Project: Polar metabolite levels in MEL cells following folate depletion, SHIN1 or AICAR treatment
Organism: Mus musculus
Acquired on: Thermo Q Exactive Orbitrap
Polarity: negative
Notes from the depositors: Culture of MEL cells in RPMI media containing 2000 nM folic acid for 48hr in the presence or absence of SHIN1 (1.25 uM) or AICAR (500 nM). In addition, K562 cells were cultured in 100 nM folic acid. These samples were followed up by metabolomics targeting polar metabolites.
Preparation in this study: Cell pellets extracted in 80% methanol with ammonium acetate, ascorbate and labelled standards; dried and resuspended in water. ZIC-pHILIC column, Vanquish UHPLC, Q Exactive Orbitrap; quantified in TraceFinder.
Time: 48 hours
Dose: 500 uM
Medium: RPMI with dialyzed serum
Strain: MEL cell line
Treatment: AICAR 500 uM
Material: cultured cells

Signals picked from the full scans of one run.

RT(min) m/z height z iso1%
17.24 94.981 2.9e6 - -
17.29 94.980 3.7e6 - -
17.39 100.985 2.0e6 - -
17.80 754.085 1.2e6 - -
17.82 144.975 4.0e6 - -
17.82 771.746 3.3e6 - -
17.82 877.710 1.5e6 - -
17.82 683.442 1.4e6 - -
17.82 484.850 1.2e6 - -
17.85 228.931 8.2e7 1 2
17.85 400.867 7.0e7 1 5
17.85 188.939 5.9e7 - -
17.85 334.896 5.9e7 1 4
17.85 294.903 4.5e7 - -
17.85 367.882 3.0e7 - -
17.85 347.885 2.7e7 - -
17.85 440.860 2.5e7 1 5
17.85 268.924 2.0e7 1 3
17.85 612.798 1.8e7 - -
17.85 206.949 1.6e7 1 3
17.85 506.831 1.5e7 1 7
17.85 140.978 1.3e7 - -
17.85 824.727 1.0e7 1 9
17.85 546.823 8.1e6 1 8
17.85 718.762 7.3e6 1 10
17.85 559.814 6.3e6 1 8
17.85 665.779 6.2e6 1 12
17.85 632.794 6.1e6 1 10
17.85 579.810 6.1e6 1 11
17.85 685.777 5.5e6 1 10
17.85 930.691 4.9e6 - -
17.85 738.758 4.4e6 1 14
17.85 791.742 3.0e6 - -
17.85 844.725 1.9e6 1 16
17.85 96.988 1.8e6 - -
17.85 897.706 1.6e6 1 14
17.85 908.708 1.3e6 - -
17.85 633.295 1.2e6 2 47
17.87 162.960 5.6e7 1 1
17.87 453.849 2.2e6 1 10
17.87 348.387 2.2e6 1 5
17.87 789.406 1.2e6 - -
17.90 166.957 9.2e6 - -
17.90 401.369 2.7e6 1 6
17.90 80.012 1.7e6 - -
17.92 122.967 4.2e7 1 1
17.92 312.914 7.5e6 - -
17.92 314.899 3.6e6 - -
17.92 368.383 2.8e6 2 50
17.92 526.827 1.9e6 - -
17.92 295.906 1.6e6 - -
17.92 189.942 1.3e6 - -
17.94 613.801 1.5e6 1 32
17.94 336.900 1.1e6 - -
17.97 100.985 2.8e7 - -
17.97 693.764 1.8e6 1 28
17.97 348.887 1.4e6 - -
17.99 184.968 7.8e6 1 3
17.99 144.975 4.4e6 - -
17.99 746.745 1.4e6 1 13
18.01 840.703 2.3e6 1 12
18.01 620.784 2.1e6 1 20
18.01 640.780 1.9e6 1 15
18.01 673.768 1.8e6 1 22
18.01 567.801 1.5e6 1 12
18.01 726.749 1.5e6 1 23
18.04 408.854 7.3e6 1 11
18.04 375.869 5.6e6 1 11
18.04 587.797 1.6e6 - -
18.04 946.667 1.3e6 1 12
18.06 355.872 6.4e6 1 9
18.06 562.799 2.7e6 1 8
18.06 342.883 2.1e6 1 10
18.06 734.736 1.8e6 1 15
18.08 456.834 6.6e6 1 5
18.08 522.805 3.9e6 1 8
18.08 628.771 3.9e6 1 12
18.08 144.975 3.7e6 - -
18.11 416.841 1.5e7 1 7
18.11 350.870 1.3e7 1 3
18.11 284.898 1.8e6 - -
18.11 856.677 1.2e6 1 20
18.13 310.877 1.3e7 1 3
18.13 363.859 2.6e6 1 16
18.13 424.828 2.3e6 1 30
18.13 644.745 1.7e6 1 15
18.13 383.855 1.7e6 1 29
18.13 578.773 1.5e6 1 6
18.16 244.905 2.0e7 1 2
18.16 472.808 3.5e6 1 5
18.16 538.779 2.4e6 1 5
18.16 371.846 1.3e6 1 27
18.16 660.719 1.1e6 1 17
18.18 204.913 2.8e7 1 2
18.18 432.815 6.8e6 1 9
18.18 554.754 1.6e6 - -
18.20 138.941 1.2e7 1 1
18.20 326.851 8.2e6 1 4
18.20 366.844 6.6e6 1 3
18.20 488.782 1.8e6 1 6
